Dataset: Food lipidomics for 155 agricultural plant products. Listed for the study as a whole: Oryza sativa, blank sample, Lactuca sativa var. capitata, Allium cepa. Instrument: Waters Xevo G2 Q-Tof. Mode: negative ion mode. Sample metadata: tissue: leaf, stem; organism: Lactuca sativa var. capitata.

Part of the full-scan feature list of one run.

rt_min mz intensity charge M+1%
13.12 187.856 4.3e2 - -
13.12 320.715 2.5e2 - -
13.12 102.949 1.9e2 - -
13.12 693.443 1.5e2 - -
13.12 696.471 1.4e2 - -
13.12 132.868 5.6e2 - -
13.12 136.862 2.6e2 - -
13.13 187.865 3.1e2 - -
13.13 162.840 4.9e2 - -
13.13 205.933 3.3e2 - -
13.13 178.981 1.8e2 - -
13.14 228.981 3.0e2 - -
13.14 203.939 5.4e2 - -
13.14 197.889 1.8e2 - -
13.15 146.941 1.9e2 - -
13.16 166.908 2.2e2 - -
13.16 189.860 1.5e2 - -
13.16 184.918 2.5e2 - -
13.16 669.449 1.7e2 - -
13.17 109.038 5.0e2 - -
13.17 219.846 3.4e2 - -
13.17 137.012 1.6e2 - -
13.19 228.980 2.3e2 - -
13.19 174.952 1.9e2 - -
13.19 695.465 1.2e2 - -
13.20 210.945 3.5e2 - -
13.20 187.860 2.5e2 - -
13.20 234.762 1.6e2 - -
13.21 232.764 3.7e2 - -
13.21 170.883 1.6e2 - -
13.21 320.715 3.4e2 - -
13.21 280.740 1.5e2 - -
13.22 146.938 5.6e2 - -
13.22 203.938 2.7e2 - -
13.22 214.880 1.4e2 - -
13.23 174.962 4.0e2 - -
13.23 136.866 2.1e2 - -
13.23 276.739 1.7e2 - -
13.24 212.897 1.8e2 - -
13.24 210.895 1.8e2 - -
13.24 224.905 1.9e2 - -
13.25 253.001 2.2e2 - -
13.25 137.012 1.9e2 - -
13.25 102.949 2.4e2 - -
13.25 106.043 1.9e2 - -
13.26 322.712 3.0e2 - -
13.26 205.938 2.2e2 - -
13.27 136.864 4.2e2 - -
13.27 322.719 2.7e2 - -
13.27 123.902 2.6e2 - -
13.27 232.762 3.8e2 - -
13.27 162.836 3.0e2 - -
13.27 184.915 2.5e2 - -
13.27 230.765 1.7e2 - -
13.27 318.719 1.6e2 - -
13.27 223.801 1.8e2 - -
13.28 230.980 1.5e2 - -
13.29 137.010 2.3e2 - -
13.29 210.949 4.2e2 - -
13.29 214.964 3.4e2 - -
13.29 142.881 1.3e2 - -
13.29 184.920 2.7e2 - -
13.29 146.967 1.3e2 - -
13.30 320.718 3.7e2 - -
13.30 205.939 2.7e2 - -
13.30 276.741 2.4e2 - -
13.30 203.940 1.6e2 - -
13.31 253.998 1.9e2 - -
13.32 123.906 2.1e2 - -
13.32 142.886 1.9e2 - -
13.32 210.897 1.8e2 - -
13.32 184.921 3.3e2 - -
13.32 178.981 1.5e2 - -
13.33 280.820 2.3e2 - -
13.34 230.767 2.8e2 - -
13.34 160.842 2.1e2 - -
13.34 206.971 2.0e2 - -
13.35 144.879 2.5e2 - -
13.35 693.449 2.1e2 - -
13.35 137.008 1.8e2 - -
13.35 274.744 1.3e2 - -
13.36 174.957 4.6e2 - -
13.36 162.842 1.5e2 - -
13.36 187.868 1.4e2 - -
13.36 252.995 1.3e2 - -
13.37 166.908 4.5e2 - -
13.37 184.917 4.2e2 - -
13.37 146.963 3.3e2 - -
13.38 230.980 3.9e2 - -
13.38 282.816 3.0e2 - -
13.38 142.880 2.3e2 - -
13.38 139.897 1.4e2 - -
13.38 102.948 2.0e2 - -
13.38 223.798 1.9e2 - -
13.38 212.893 1.8e2 - -
13.38 320.712 2.2e2 - -
13.38 278.739 2.2e2 - -
13.38 269.853 1.4e2 - -
13.39 278.745 3.4e2 - -
13.40 176.841 5.6e2 - -
13.40 210.950 4.2e2 - -
13.40 106.041 2.7e2 - -
13.41 203.937 3.1e2 - -
13.41 160.834 1.5e2 - -
13.42 278.823 5.0e2 - -
13.43 180.841 4.0e2 - -
13.43 123.902 1.6e2 - -
13.43 187.863 3.9e2 - -
13.44 230.983 2.6e2 - -
13.45 171.957 1.6e2 - -
13.46 137.006 1.6e2 - -
13.46 136.862 4.9e2 - -
13.46 205.935 2.6e2 - -
13.46 187.860 3.2e2 - -
13.46 160.843 1.9e2 - -
13.46 210.890 1.9e2 - -
13.46 214.963 1.4e2 - -
13.47 230.766 4.2e2 - -
13.47 166.905 4.5e2 - -
13.47 234.765 4.4e2 - -
13.48 276.744 4.8e2 - -
13.48 341.051 3.2e2 - -
13.48 146.939 2.2e2 - -
13.48 223.799 2.2e2 - -
13.48 221.847 2.0e2 - -
13.48 324.717 1.3e2 - -
13.49 278.741 3.6e2 - -
13.49 234.761 2.9e2 - -
13.49 210.948 2.8e2 - -
13.49 322.723 2.6e2 - -
13.50 256.955 1.8e2 - -
13.51 210.896 2.0e2 - -
13.51 144.882 1.9e2 - -
13.51 203.938 1.8e2 - -
13.51 232.764 3.9e2 - -
13.51 228.977 3.1e2 - -
13.52 278.818 2.4e2 - -
13.52 225.797 1.3e2 - -
13.53 106.038 2.7e2 - -
13.53 320.713 2.6e2 - -
13.53 236.761 2.0e2 - -
13.53 280.822 1.9e2 - -
13.53 234.766 2.9e2 - -
13.53 223.799 2.9e2 - -
13.53 206.974 2.4e2 - -
13.53 278.737 2.0e2 - -
13.53 189.855 1.9e2 - -
13.54 210.948 4.9e2 - -
13.54 137.010 1.6e2 - -
13.54 322.719 1.6e2 - -
13.55 276.735 2.4e2 - -
13.56 168.904 3.4e2 - -
13.56 134.035 1.7e2 - -
13.56 123.902 1.3e2 - -
13.56 234.761 3.6e2 - -
13.57 232.762 3.9e2 - -
13.57 251.999 2.0e2 - -
13.57 256.958 2.0e2 - -
13.57 102.949 2.4e2 - -
13.57 187.942 1.3e2 - -
13.58 166.908 5.1e2 - -
13.58 142.882 3.5e2 - -
13.58 203.938 3.4e2 - -
13.58 236.760 1.7e2 - -
13.58 146.941 1.4e2 - -
13.59 230.767 3.4e2 - -
13.59 278.742 2.6e2 - -
13.59 276.740 2.6e2 - -
13.59 184.922 2.1e2 - -
13.59 162.838 1.3e2 - -
13.60 252.994 2.5e2 - -
13.60 187.858 3.0e2 - -
13.60 223.800 2.7e2 - -
13.60 184.915 1.6e2 - -
13.60 206.973 1.6e2 - -
13.60 162.979 1.6e2 - -
13.61 137.010 1.3e2 - -
13.61 228.982 4.0e2 - -
13.62 210.897 1.7e2 - -
13.62 320.715 3.2e2 - -
13.62 174.955 2.9e2 - -
13.63 210.951 5.4e2 - -
13.63 234.765 2.8e2 - -
13.63 160.840 1.5e2 - -
13.63 230.764 1.6e2 - -
13.64 106.040 2.2e2 - -
13.64 190.928 4.1e2 - -
13.65 230.770 2.9e2 - -
13.65 280.822 3.9e2 - -
13.65 203.938 2.6e2 - -
13.66 232.770 4.3e2 - -
13.67 251.995 2.3e2 - -
13.67 322.716 1.6e2 - -
13.67 168.886 1.4e2 - -
13.67 160.845 3.8e2 - -
13.67 341.046 2.4e2 - -
13.68 276.741 4.7e2 - -
13.68 280.814 1.8e2 - -
13.68 187.862 3.0e2 - -
13.68 189.853 1.6e2 - -
13.68 107.025 1.4e2 - -
13.69 146.962 2.4e2 - -
13.69 182.953 2.4e2 - -
13.69 142.883 2.2e2 - -
13.70 184.921 2.2e2 - -
13.70 205.936 2.1e2 - -
13.70 214.961 2.1e2 - -
13.70 210.948 4.8e2 - -
13.70 174.959 2.0e2 - -
13.72 320.719 2.4e2 - -
13.72 341.052 1.6e2 - -
13.72 234.761 2.4e2 - -
13.72 136.864 2.3e2 - -
13.72 320.711 3.1e2 - -
13.72 160.846 2.6e2 - -
13.72 278.738 2.0e2 - -
13.72 106.041 1.6e2 - -
13.73 178.978 2.1e2 - -
13.73 102.950 2.2e2 - -
13.74 318.713 1.4e2 - -
13.75 123.058 1.7e2 - -
13.75 256.956 1.7e2 - -
13.75 276.740 2.1e2 - -
13.76 210.950 4.0e2 - -
13.76 168.905 3.7e2 - -
13.76 160.841 2.0e2 - -
13.76 230.767 1.8e2 - -
13.76 137.006 1.4e2 - -
13.77 228.977 3.0e2 - -
13.77 187.859 2.4e2 - -
13.77 341.039 1.4e2 - -
13.77 146.938 2.2e2 - -
13.77 139.904 1.8e2 - -
13.77 205.942 1.7e2 - -
13.78 178.982 2.2e2 - -
13.78 162.842 2.8e2 - -
13.79 276.744 3.2e2 - -
13.79 144.883 2.4e2 - -
13.79 187.869 2.3e2 - -
13.79 107.026 1.3e2 - -
13.80 141.868 1.5e2 - -
13.81 144.877 3.5e2 - -
13.81 234.762 2.8e2 - -
13.81 324.713 2.5e2 - -
13.82 228.982 3.6e2 - -
13.82 278.741 3.2e2 - -
13.83 144.884 1.3e2 - -
13.83 256.959 1.3e2 - -
13.83 102.949 2.5e2 - -
13.84 136.862 2.9e2 - -
13.84 182.953 1.3e2 - -
13.84 142.879 1.5e2 - -
13.84 280.821 1.8e2 - -
13.85 210.951 5.4e2 - -
13.85 160.844 2.7e2 - -
13.85 214.881 2.1e2 - -
13.85 203.935 2.0e2 - -
13.85 189.856 1.8e2 - -
13.86 228.972 2.5e2 - -
13.86 182.835 1.2e2 - -
13.86 146.938 2.2e2 - -
13.87 276.741 2.6e2 - -
13.87 144.881 1.8e2 - -
13.87 162.838 1.6e2 - -
13.87 130.042 1.8e2 - -
13.88 278.742 2.6e2 - -
13.88 123.057 1.6e2 - -
13.88 136.865 4.3e2 - -
13.88 184.920 2.8e2 - -
13.88 206.972 2.6e2 - -
13.88 166.913 2.0e2 - -
13.89 168.904 3.3e2 - -
13.89 146.940 1.3e2 - -
13.89 160.841 2.7e2 - -
13.90 206.976 3.4e2 - -
13.90 162.839 3.4e2 - -
13.90 232.762 3.0e2 - -
13.90 234.764 1.9e2 - -
13.91 320.712 2.6e2 - -
13.91 214.966 2.2e2 - -
13.91 141.865 1.7e2 - -
13.91 189.856 4.4e2 - -
13.91 203.941 2.2e2 - -
13.91 219.847 1.6e2 - -
13.92 322.718 3.1e2 - -
13.92 280.822 2.8e2 - -
13.92 276.738 2.5e2 - -
13.94 146.937 3.0e2 - -
13.94 137.007 2.7e2 - -
13.94 251.988 1.6e2 - -
13.95 132.866 4.4e2 - -
13.95 203.939 1.4e2 - -
13.95 205.933 2.1e2 - -
13.96 187.863 3.8e2 - -
13.96 102.949 1.4e2 - -
13.96 142.882 3.6e2 - -
13.96 252.996 2.0e2 - -
13.97 184.917 2.0e2 - -
13.97 212.895 1.4e2 - -
13.98 320.723 2.9e2 - -
13.98 251.992 2.4e2 - -
13.98 123.905 1.6e2 - -
13.98 206.977 1.5e2 - -
13.99 180.842 4.7e2 - -
13.99 187.861 3.4e2 - -
13.99 228.980 3.4e2 - -
13.99 219.847 2.5e2 - -
13.99 144.882 2.0e2 - -
14.00 341.047 1.6e2 - -
14.01 234.760 2.1e2 - -
14.01 106.041 3.3e2 - -
14.01 322.716 2.2e2 - -
14.02 274.740 1.9e2 - -
14.02 252.995 1.4e2 - -
14.02 251.996 1.7e2 - -
14.02 205.942 1.4e2 - -
14.02 234.765 2.8e2 - -
14.03 142.882 1.4e2 - -
14.04 136.861 5.3e2 - -
14.04 102.951 1.5e2 - -
14.05 137.010 3.6e2 - -
14.05 141.870 1.5e2 - -
14.05 320.713 1.8e2 - -
14.06 206.972 3.1e2 - -
14.06 123.056 1.6e2 - -
14.06 107.025 1.8e2 - -
14.07 180.840 4.7e2 - -
14.07 143.867 1.8e2 - -
14.08 256.955 2.0e2 - -
14.08 146.939 1.9e2 - -
14.08 174.955 2.2e2 - -
14.08 205.939 1.4e2 - -
14.09 187.864 2.6e2 - -
14.09 162.839 2.5e2 - -
14.10 180.835 5.1e2 - -
14.10 132.863 2.2e2 - -
14.10 230.979 1.4e2 - -
14.11 168.887 1.3e2 - -
14.12 168.907 2.5e2 - -
14.12 146.940 1.5e2 - -
14.12 132.871 5.0e2 - -
14.12 130.038 1.6e2 - -
14.12 205.935 1.6e2 - -
14.12 298.996 1.5e2 - -
14.12 142.880 1.3e2 - -
14.13 203.939 2.2e2 - -
14.13 210.893 1.7e2 - -
14.13 184.919 1.6e2 - -
14.13 320.716 3.6e2 - -
14.13 228.973 1.6e2 - -
14.14 178.979 2.7e2 - -
14.14 256.951 2.2e2 - -
14.15 180.978 1.3e2 - -
14.16 341.048 2.0e2 - -
14.16 182.955 1.9e2 - -
14.16 143.865 1.6e2 - -
14.16 276.742 2.4e2 - -
14.16 166.910 1.8e2 - -
14.16 234.762 1.7e2 - -
14.17 102.947 2.4e2 - -
14.17 184.924 1.4e2 - -
14.17 180.839 4.9e2 - -
14.17 230.770 1.4e2 - -
14.18 228.979 3.4e2 - -
14.18 136.860 2.1e2 - -
14.18 299.004 2.0e2 - -
14.18 146.963 1.4e2 - -
14.18 223.793 2.0e2 - -
14.19 110.035 1.7e2 - -
14.19 189.859 2.3e2 - -
14.20 195.909 1.7e2 - -
14.20 320.722 1.7e2 - -
14.21 141.869 3.0e2 - -
14.21 322.720 2.8e2 - -
14.22 189.859 2.8e2 - -
14.22 234.758 1.9e2 - -
14.23 320.715 2.1e2 - -
14.23 142.879 1.3e2 - -
14.23 160.842 3.8e2 - -
14.23 146.939 2.3e2 - -
14.24 168.907 2.6e2 - -
14.24 230.770 1.6e2 - -
14.24 102.945 1.4e2 - -
14.24 189.857 2.3e2 - -
14.25 137.012 1.4e2 - -
14.26 178.978 4.2e2 - -
14.26 278.739 1.2e2 - -
14.26 162.840 4.2e2 - -
14.26 134.979 1.8e2 - -
14.26 256.954 2.3e2 - -
14.27 210.896 1.9e2 - -
14.27 324.711 1.4e2 - -
14.28 320.714 3.8e2 - -
14.28 168.887 2.8e2 - -
14.28 219.848 1.5e2 - -
14.28 174.957 1.3e2 - -
14.28 189.861 2.7e2 - -
14.28 102.947 1.9e2 - -
14.28 134.033 1.6e2 - -
14.28 276.747 3.1e2 - -
